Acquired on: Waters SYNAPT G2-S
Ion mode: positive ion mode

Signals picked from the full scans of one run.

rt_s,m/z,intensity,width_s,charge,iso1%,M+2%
205,462.229,4.8e3,20,1,26,-
205,243.059,4.7e3,20,-,-,-
205,411.195,3.9e3,17,-,-,-
205,330.134,2.8e3,17,-,-,-
208,385.143,2.0e4,15,1,17,-
208,302.194,1.5e4,12,-,-,-
208,437.109,1.1e4,40,1,18,26
208,225.108,6.8e3,20,-,-,-
208,328.209,5.1e3,20,-,-,-
208,199.020,4.5e3,20,-,-,-
208,209.114,4.2e3,15,-,-,-
208,401.108,2.7e3,17,-,-,-
208,151.074,2.5e3,15,-,-,-
213,170.059,3.1e4,20,-,-,-
213,483.143,1.2e4,25,1,23,-
213,433.107,7.9e3,17,-,-,-
213,267.120,5.0e3,17,-,-,-
213,326.194,4.0e3,28,-,-,-
213,393.114,3.3e3,17,-,-,-
217,421.143,1.9e6,17,1,18,3
217,363.141,5.9e5,17,1,17,3
217,159.116,3.3e5,17,1,11,-
217,819.297,1.6e5,17,1,37,-
217,381.151,9.2e4,17,1,19,3
217,617.211,3.8e4,17,2,60,-
217,345.130,3.6e4,17,-,-,-
217,403.133,3.0e4,17,1,23,-
217,299.126,2.4e4,17,1,20,-
217,835.262,2.2e4,17,1,40,-
217,400.125,2.2e4,17,2,40,-
217,117.069,2.2e4,29,1,12,-
217,383.128,2.1e4,17,1,16,-
217,210.053,2.1e4,17,2,19,-
217,281.115,2.1e4,17,-,-,-
217,327.120,2.1e4,17,-,-,-
217,271.131,1.8e4,17,-,-,-
217,377.087,1.8e4,17,1,17,-
217,219.058,1.7e4,17,2,23,-
217,253.120,1.5e4,21,-,-,-
217,841.278,1.1e4,21,1,45,-
